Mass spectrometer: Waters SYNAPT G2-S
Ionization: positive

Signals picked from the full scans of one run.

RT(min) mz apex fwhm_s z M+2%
0.13 127.950 1.1e2 9 - -
0.14 90.971 1.4e2 11 - -
0.16 217.857 1.8e2 11 - -
0.16 296.906 9.5e1 11 - -
0.17 174.123 1.3e2 12 - -
0.17 289.904 1.1e2 5 - -
0.19 94.959 4.2e2 19 - -
0.19 281.102 1.2e2 7 - -
0.19 140.956 1.2e2 8 - -
0.19 245.892 1.1e2 4 - -
0.19 141.931 9.6e1 29 - -
0.19 124.959 9.1e1 10 - -
0.19 173.926 8.9e1 6 - -
0.21 173.074 2.5e2 12 - -
0.21 214.139 1.9e2 12 - -
0.22 194.113 2.0e2 23 - -
0.27 246.862 1.5e2 14 - -
0.28 301.077 4.2e2 11 - -
0.28 114.958 2.5e2 10 - -
0.28 218.927 1.7e2 25 - -
0.28 279.868 1.6e2 16 - -
0.28 209.977 1.3e2 12 - -
0.28 219.056 9.4e1 14 - -
0.29 109.964 2.3e2 5 - -
0.29 247.894 1.9e2 9 - -
0.29 86.947 1.1e2 15 - -
0.29 136.916 9.7e1 11 - -
0.29 328.881 9.2e1 13 - -
0.31 166.954 1.9e2 10 - -
0.31 219.896 1.4e2 9 - -
0.31 161.007 1.3e2 8 - -
0.34 114.966 3.4e2 7 - -
0.34 313.908 1.1e2 13 - -
0.34 150.909 9.6e1 13 - -
0.34 118.079 9.6e1 5 - -
0.36 201.864 1.2e2 8 - -
0.36 229.138 1.2e2 12 - -
0.37 124.951 2.0e2 9 - -
0.37 245.891 1.3e2 7 - -
0.37 173.925 1.1e2 21 - -
0.38 140.994 1.5e2 7 - -
0.38 429.245 1.4e2 12 - -
0.38 262.861 1.4e2 10 - -
0.38 302.079 1.0e2 11 - -
0.40 200.142 3.9e2 31 - -
0.40 174.145 2.3e2 22 - -
0.40 192.937 2.1e2 7 - -
0.40 295.841 1.4e2 13 - -
0.40 222.126 1.2e2 11 - -
0.42 218.925 3.1e2 12 - -
0.42 170.973 3.0e2 22 - -
0.42 156.957 1.5e2 8 - -
0.42 317.055 1.3e2 12 - -
0.42 220.933 1.1e2 13 - -
0.42 177.944 1.1e2 13 - -
0.42 198.128 8.6e1 12 - -
0.46 222.956 2.6e2 9 - -
0.46 157.998 1.4e2 8 - -
0.50 134.937 2.0e2 9 - -
0.50 199.178 1.8e2 14 - -
0.50 133.921 1.4e2 17 - -
0.50 145.029 1.4e2 19 - -
0.51 127.950 1.2e2 19 - -
0.53 214.912 1.9e2 7 - -
0.53 218.866 1.6e2 21 - -
0.53 312.329 1.4e2 18 - -
0.53 204.960 1.0e2 11 - -
0.53 120.004 1.0e2 15 - -
0.55 246.862 2.8e2 20 - -
0.55 173.074 2.6e2 10 - -
0.55 143.954 1.5e2 20 - -
0.55 191.915 1.3e2 6 - -
0.55 163.033 1.0e2 10 - -
0.55 209.980 9.0e1 8 - -
0.57 192.158 3.4e2 12 - -
0.57 284.239 1.8e2 19 - -
0.58 125.981 2.7e2 14 - -
0.58 261.910 1.5e2 9 - -
0.58 241.887 1.4e2 15 - -
0.58 194.950 1.2e2 19 - -
0.60 116.022 1.5e2 14 - -
0.60 296.905 9.5e1 18 - -
0.61 201.860 1.6e2 16 - -
0.61 192.143 1.6e2 6 - -
0.61 223.904 1.6e2 4 - -
0.61 247.893 1.3e2 29 - -
0.61 144.976 1.1e2 10 - -
0.63 142.958 2.8e2 7 - -
0.63 140.997 2.0e2 11 - -
0.63 156.885 1.0e2 8 - -
0.67 182.131 1.7e2 6 - -
0.67 122.053 1.4e2 8 - -
0.67 230.888 4.1e2 8 - -
0.67 105.027 1.7e2 10 - -
0.67 111.086 1.5e2 7 - -
0.67 168.950 1.5e2 11 - -
0.67 172.130 1.4e2 17 - -
0.67 150.909 1.2e2 12 - -
0.67 193.934 1.1e2 6 - -
0.69 429.250 2.2e2 18 - -
